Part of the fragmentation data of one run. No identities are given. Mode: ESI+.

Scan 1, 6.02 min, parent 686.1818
[207.032, 97]
[223.064, 185]
[266.998, 129]
[281.051, 454]
[297.083, 148]
[341.018, 79]
[355.071, 999]
[371.101, 557]
[373.081, 54]
[429.087, 232]
[447.100, 27]
[669.159, 49]
[686.182, 936]

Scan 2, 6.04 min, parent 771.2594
[184.073, 999]
[185.078, 91]
[718.599, 45]
[735.595, 63]
[771.266, 43]

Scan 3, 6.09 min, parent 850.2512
[147.066, 15]
[207.032, 25]
[221.085, 24]
[223.064, 61]
[267.000, 95]
[281.052, 179]
[297.083, 58]
[341.019, 207]
[355.071, 679]
[371.102, 471]
[389.111, 14]
[415.037, 30]
[429.090, 262]
[445.121, 288]
[463.132, 14]
[503.108, 90]
[519.140, 53]
[577.126, 41]
[815.213, 227]
[850.251, 999]

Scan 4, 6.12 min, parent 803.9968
[146.983, 56]
[184.074, 796]
[185.078, 50]
[219.172, 25]
[220.186, 34]
[599.511, 44]
[603.539, 32]
[621.478, 922]
[745.484, 999]
[782.572, 488]
[783.514, 22]
[783.575, 442]
[784.568, 179]
[801.970, 36]
[801.986, 62]

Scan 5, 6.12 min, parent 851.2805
[223.063, 122]
[267.000, 178]
[267.999, 89]
[281.051, 303]
[282.052, 149]
[297.079, 67]
[298.083, 65]
[341.019, 321]
[342.019, 223]
[355.071, 999]
[356.070, 728]
[371.102, 585]
[372.102, 487]
[429.090, 310]
[430.090, 380]
[445.118, 338]
[446.121, 361]
[503.113, 55]
[504.109, 132]
[520.138, 60]
[578.126, 52]
[816.214, 545]

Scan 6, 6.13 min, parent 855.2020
[281.049, 303]
[282.057, 392]
[342.013, 250]
[343.021, 390]
[355.067, 538]
[356.075, 709]
[357.069, 959]
[358.067, 512]
[359.048, 256]
[372.111, 392]
[373.093, 537]
[374.109, 262]
[375.099, 437]
[431.076, 234]
[431.099, 328]
[432.085, 328]
[433.080, 282]
[446.116, 286]
[448.123, 334]
[782.572, 999]
[820.203, 818]
[852.554, 329]

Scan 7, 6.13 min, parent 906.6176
[341.311, 23]
[629.552, 999]
[806.565, 36]
[806.593, 92]
[807.572, 91]
[807.597, 36]
[889.554, 64]
[889.593, 137]

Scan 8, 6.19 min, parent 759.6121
[86.098, 41]
[125.001, 101]
[184.073, 999]
[185.076, 412]
[496.340, 25]
[497.343, 33]
[757.149, 107]

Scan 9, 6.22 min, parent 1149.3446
[184.074, 123]
[597.483, 24]
[598.486, 24]
[721.476, 69]
[722.480, 65]
[758.569, 999]
[759.571, 493]
[760.569, 114]
[780.554, 579]
[781.557, 467]
[782.563, 352]
[783.580, 21]
[1149.338, 486]

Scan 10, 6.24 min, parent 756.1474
[184.073, 999]
[185.075, 35]

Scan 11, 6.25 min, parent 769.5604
[184.073, 350]
[185.077, 30]
[502.328, 37]
[575.500, 38]
[579.533, 69]
[580.536, 533]
[597.484, 145]
[600.504, 22]
[721.477, 172]
[752.555, 39]
[758.565, 999]
[759.571, 81]

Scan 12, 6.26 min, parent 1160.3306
[184.074, 113]
[575.509, 39]
[598.476, 26]
[621.474, 54]
[721.477, 51]
[722.470, 76]
[758.566, 678]
[759.580, 78]
[780.500, 53]
[780.557, 827]
[781.547, 275]
[781.572, 68]
[781.600, 60]
[782.563, 399]
[783.595, 30]
[784.589, 45]
[785.578, 45]
[804.518, 84]
[804.547, 370]
[808.575, 61]
[1124.757, 36]
[1160.331, 999]

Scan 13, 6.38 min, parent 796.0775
[184.072, 999]
[185.074, 22]
[601.515, 24]
[623.498, 139]
[624.508, 58]
[747.487, 120]
[748.496, 89]
[784.583, 645]
[785.580, 535]
[786.587, 47]
[794.029, 20]
[796.078, 99]

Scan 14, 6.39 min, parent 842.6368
[184.072, 134]
[784.582, 999]
[842.629, 217]

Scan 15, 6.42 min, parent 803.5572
[184.074, 41]
[186.074, 6]
[219.184, 9]
[220.169, 6]
[478.317, 28]
[478.336, 65]
[502.326, 22]
[504.353, 30]
[528.342, 148]
[547.320, 8]
[575.497, 12]
[601.495, 9]
[601.523, 32]
[650.424, 23]
[662.421, 9]
[675.436, 42]
[690.262, 7]
[716.510, 20]
[763.450, 7]
[772.516, 8]
[784.595, 37]
[803.557, 999]

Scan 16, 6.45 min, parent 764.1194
[184.073, 39]
[502.340, 21]
[579.531, 999]
[623.494, 24]
[754.571, 35]

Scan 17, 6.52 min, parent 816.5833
[184.073, 195]
[550.318, 6]
[631.563, 10]
[756.545, 9]
[757.508, 6]
[758.570, 130]
[816.589, 999]

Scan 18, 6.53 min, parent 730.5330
[184.073, 267]
[589.516, 999]

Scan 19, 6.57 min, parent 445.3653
[83.091, 75]
[99.044, 27]
[131.081, 16]
[175.125, 55]
[231.176, 84]
[289.288, 94]
[307.298, 48]
[385.347, 135]
[399.364, 83]
[417.377, 282]
[445.372, 999]

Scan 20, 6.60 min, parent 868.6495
[184.074, 145]
[768.588, 79]
[769.588, 84]
[810.599, 999]
[868.658, 204]

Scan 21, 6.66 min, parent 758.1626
[125.000, 30]
[184.073, 999]

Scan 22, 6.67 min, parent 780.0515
[86.094, 16]
[124.996, 8]
[184.072, 333]
[445.279, 11]
[478.296, 18]
[478.323, 112]
[491.304, 31]
[504.345, 143]
[505.345, 24]
[577.508, 41]
[577.541, 12]
[578.515, 20]
[596.526, 34]
[596.545, 17]
[637.534, 17]
[639.516, 13]
[639.546, 36]
[651.433, 50]
[651.942, 26]
[720.530, 48]
[720.569, 18]
[780.061, 999]

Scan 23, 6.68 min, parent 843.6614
[184.073, 221]
[760.583, 999]
[783.551, 21]
[785.595, 33]
[834.599, 319]
[835.603, 305]

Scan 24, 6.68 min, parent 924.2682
[147.067, 8]
[207.031, 15]
[221.084, 16]
[223.063, 26]
[267.000, 47]
[281.052, 93]
[297.083, 23]
[341.018, 132]
[355.071, 358]
[371.102, 301]
[415.038, 15]
[429.089, 272]
[445.121, 179]
[503.107, 40]
[519.137, 40]
[577.126, 12]
[593.154, 8]
[651.145, 15]
[889.234, 156]
[924.271, 999]

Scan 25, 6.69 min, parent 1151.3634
[184.074, 71]
[372.112, 21]
[373.095, 32]
[577.519, 46]
[599.507, 71]
[723.472, 43]
[748.581, 21]
[760.587, 655]
[761.551, 21]
[761.601, 53]
[782.562, 999]
[783.585, 73]
[1151.363, 490]

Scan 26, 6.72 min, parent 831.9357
[86.100, 33]
[124.996, 40]
[184.071, 999]
[185.077, 179]
[186.080, 177]
[744.576, 494]
[744.607, 130]
[748.573, 436]
[758.581, 33]
[772.508, 299]
[772.573, 232]
[773.581, 144]
[773.609, 155]
[773.621, 199]
[810.597, 635]
[811.606, 34]

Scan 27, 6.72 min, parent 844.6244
[184.073, 190]
[761.591, 33]
[786.600, 999]
[844.630, 583]

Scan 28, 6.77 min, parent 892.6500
[184.072, 438]
[506.371, 106]
[526.322, 687]
[608.313, 58]
[652.516, 60]
[652.531, 241]
[793.546, 999]
[793.560, 133]
[793.594, 399]
[810.579, 673]
[832.529, 273]
[832.573, 341]
[833.505, 68]
[834.569, 205]
[834.596, 888]
[834.611, 728]
[874.675, 629]
[892.658, 647]

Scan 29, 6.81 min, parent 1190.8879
[184.073, 134]
[502.327, 37]
[625.513, 46]
[749.504, 77]
[786.602, 999]
[787.606, 472]
[808.582, 980]
[809.586, 564]
[810.598, 120]
[1190.881, 460]

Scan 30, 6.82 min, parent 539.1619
[73.051, 39]
[147.065, 101]
[148.066, 51]
[222.089, 49]
[267.016, 59]
[281.050, 126]
[282.053, 299]
[283.051, 357]
[284.050, 281]
[327.956, 34]
[328.965, 34]
[329.954, 49]
[329.971, 75]
[343.020, 67]
[344.013, 53]
[416.048, 84]
[417.037, 97]
[418.034, 99]
[505.102, 50]
[506.103, 325]
[522.144, 321]
[539.163, 999]

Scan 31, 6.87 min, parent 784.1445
[124.999, 42]
[184.073, 999]
[185.078, 64]
[759.580, 33]
[765.641, 29]
[780.549, 28]
[781.112, 23]

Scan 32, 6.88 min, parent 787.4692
[125.000, 40]
[184.073, 999]
[185.076, 224]
[785.086, 46]

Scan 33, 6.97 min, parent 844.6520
[184.073, 134]
[604.538, 61]
[745.559, 51]
[786.600, 999]

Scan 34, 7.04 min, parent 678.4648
[493.247, 82]
[537.518, 30]
[549.309, 126]
[549.334, 20]
[605.375, 225]
[661.436, 999]

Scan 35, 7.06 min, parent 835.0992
[146.982, 91]
[184.072, 143]
[629.550, 192]
[651.530, 936]
[652.530, 47]
[652.553, 45]
[775.522, 999]
[776.519, 255]

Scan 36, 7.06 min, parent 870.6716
[184.073, 111]
[812.616, 999]
[870.665, 209]

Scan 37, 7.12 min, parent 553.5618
[252.269, 37]
[253.273, 38]
[264.268, 360]
[265.272, 439]
[282.280, 56]
[283.282, 59]
[505.514, 36]
[517.516, 101]
[535.528, 999]

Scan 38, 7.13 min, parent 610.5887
[59.063, 65]
[311.257, 40]
[312.260, 80]
[313.274, 49]
[337.277, 39]
[338.276, 98]
[339.270, 34]
[339.282, 30]
[369.357, 65]
[575.492, 999]
[593.497, 54]
[593.521, 72]
[610.582, 347]

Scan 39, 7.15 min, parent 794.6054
[184.073, 169]
[526.332, 6]
[653.549, 213]
[735.524, 6]
[794.601, 999]

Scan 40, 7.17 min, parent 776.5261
[184.069, 106]
[294.316, 37]
[307.297, 23]
[385.270, 999]
[387.281, 33]
[392.292, 552]
[508.275, 34]
[508.300, 53]
[635.543, 353]
[733.467, 73]
[733.526, 36]
[758.562, 28]

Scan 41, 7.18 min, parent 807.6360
[184.072, 38]
[185.075, 8]
[579.538, 62]
[624.567, 108]
[720.555, 40]
[720.583, 8]
[748.558, 186]
[807.630, 999]

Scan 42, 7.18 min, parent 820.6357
[184.073, 490]
[579.535, 20]
[580.538, 86]
[679.567, 21]
[721.554, 60]
[761.534, 35]
[762.599, 999]

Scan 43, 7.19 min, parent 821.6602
[184.073, 537]
[185.075, 68]
[579.537, 47]
[580.535, 24]
[581.543, 56]
[680.570, 20]
[720.553, 37]
[721.559, 20]
[722.557, 47]
[762.599, 92]
[763.603, 999]

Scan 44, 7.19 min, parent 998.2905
[147.064, 8]
[207.032, 6]
[221.083, 11]
[223.064, 16]
[266.996, 29]
[281.051, 72]
[295.106, 7]
[297.080, 13]
[341.018, 87]
[355.069, 221]
[371.100, 219]
[415.039, 16]
[429.087, 205]
[445.119, 148]
[503.106, 102]
[519.135, 37]
[577.137, 10]
[593.160, 5]
[741.199, 7]
[963.252, 124]
[998.286, 999]

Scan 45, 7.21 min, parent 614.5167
[83.086, 12]
[100.113, 266]
[224.954, 12]
[252.986, 13]
[267.002, 23]
[281.015, 64]
[295.029, 17]
[309.039, 7]
[361.100, 15]
[369.348, 16]
[429.226, 8]
[561.372, 14]
[563.337, 93]
[579.360, 31]
[579.378, 105]
[596.417, 20]
[597.387, 50]
[605.316, 20]
[614.518, 999]

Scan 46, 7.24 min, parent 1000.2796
[281.050, 81]
[342.018, 53]
[355.071, 97]
[356.066, 38]
[356.081, 47]
[357.065, 87]
[371.099, 110]
[372.100, 67]
[373.102, 59]
[429.092, 150]
[430.095, 66]
[431.087, 83]
[445.121, 62]
[446.119, 57]
[447.117, 54]
[503.114, 38]
[505.104, 33]
[521.145, 26]
[790.507, 40]
[811.660, 29]
[965.252, 166]
[1000.285, 999]

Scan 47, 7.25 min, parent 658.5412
[121.101, 26]
[131.088, 79]
[171.120, 33]
[173.133, 35]
[175.153, 34]
[185.136, 35]
[199.152, 32]
[201.164, 48]
[203.177, 54]
[267.208, 46]
[269.227, 48]
[285.219, 130]
[287.236, 86]
[311.257, 102]
[337.270, 444]
[339.289, 416]
[359.266, 93]
[361.271, 69]
[593.373, 79]
[623.501, 780]
[641.510, 672]
[658.536, 999]

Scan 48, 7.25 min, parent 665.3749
[131.084, 27]
[159.081, 69]
[215.144, 88]
[241.058, 41]
[259.074, 47]
[271.204, 143]
[279.115, 53]
[297.129, 51]
[305.031, 53]
[315.135, 61]
[335.179, 46]
[353.192, 40]
[361.098, 33]
[417.158, 66]
[485.285, 54]
[511.203, 116]
[549.251, 73]
[567.264, 489]
[605.314, 208]
[605.334, 99]
[623.329, 999]
[665.374, 314]

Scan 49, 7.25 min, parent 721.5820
[579.535, 105]
[580.537, 999]

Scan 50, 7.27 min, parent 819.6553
[184.075, 70]
[504.348, 53]
[579.535, 999]
[636.547, 47]
[716.452, 34]
[720.550, 612]
[759.478, 34]
[759.506, 78]
[760.530, 88]
[761.558, 56]
[761.591, 61]
[761.659, 50]

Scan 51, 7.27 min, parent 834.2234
[207.034, 23]
[223.063, 49]
[266.999, 66]
[281.052, 107]
[297.083, 36]
[299.061, 9]
[341.020, 124]
[355.070, 407]
[371.101, 422]
[429.088, 171]
[445.122, 220]
[447.104, 13]
[503.101, 14]
[650.557, 9]
[650.588, 35]
[651.588, 23]
[774.578, 47]
[775.577, 24]
[834.221, 999]

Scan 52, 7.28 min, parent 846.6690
[184.074, 178]
[788.616, 999]

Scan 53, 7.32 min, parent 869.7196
[184.073, 183]
[782.572, 21]
[810.583, 23]
[811.595, 140]
[811.665, 999]
[869.730, 79]

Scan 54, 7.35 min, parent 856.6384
[184.073, 117]
[577.573, 6]
[673.514, 12]
[739.627, 20]
[757.647, 5]
[761.507, 7]
[796.622, 13]
[796.663, 7]
[797.519, 11]
[798.635, 136]
[856.641, 999]

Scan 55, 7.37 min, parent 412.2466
[100.114, 999]
[412.246, 559]

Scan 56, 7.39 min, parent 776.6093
[184.073, 999]
[185.077, 155]
[186.078, 131]
[187.082, 25]
[385.280, 50]
[392.294, 24]
[579.543, 23]
[635.533, 39]
[733.513, 66]
[758.660, 50]

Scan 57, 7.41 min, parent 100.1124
[53.042, 39]
[55.058, 999]
[83.088, 733]
[100.115, 619]

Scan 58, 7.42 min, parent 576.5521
[88.077, 11]
[89.058, 50]
[133.091, 95]
[177.109, 23]
[195.116, 37]
[195.126, 159]
[264.269, 29]
[277.223, 58]
[377.330, 57]
[559.379, 83]
[576.556, 999]

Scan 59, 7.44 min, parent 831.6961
[184.073, 260]
[185.077, 6]
[773.652, 293]
[813.680, 12]
[831.691, 999]

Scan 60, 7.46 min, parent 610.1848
[73.049, 25]
[147.066, 49]
[221.085, 189]
[267.000, 183]
[281.052, 199]
[326.967, 39]
[355.071, 879]
[371.102, 36]
[400.986, 117]
[415.037, 81]
[489.055, 42]
[577.125, 44]
[610.183, 999]

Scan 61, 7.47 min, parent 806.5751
[184.073, 117]
[185.071, 9]
[623.499, 27]
[665.584, 21]
[711.350, 7]
[741.383, 8]
[747.464, 8]
[747.495, 22]
[747.538, 9]
[748.629, 13]
[777.097, 8]
[806.568, 999]

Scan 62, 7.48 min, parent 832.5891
[184.073, 117]
[185.076, 13]
[341.026, 9]
[627.492, 6]
[627.566, 17]
[634.627, 9]
[649.485, 5]
[649.517, 83]
[670.637, 8]
[691.583, 10]
[691.614, 7]
[772.516, 14]
[772.542, 5]
[773.453, 5]
[773.512, 111]
[773.592, 7]
[773.623, 8]
[773.663, 11]
[774.602, 13]
[774.649, 146]
[832.592, 999]

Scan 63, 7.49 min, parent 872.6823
[184.073, 180]
[813.565, 38]
[814.628, 999]

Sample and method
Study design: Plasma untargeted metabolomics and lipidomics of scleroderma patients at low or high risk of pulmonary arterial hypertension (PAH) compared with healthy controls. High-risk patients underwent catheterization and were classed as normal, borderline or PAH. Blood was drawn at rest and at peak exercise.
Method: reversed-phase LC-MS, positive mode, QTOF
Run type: pooled QC
Project: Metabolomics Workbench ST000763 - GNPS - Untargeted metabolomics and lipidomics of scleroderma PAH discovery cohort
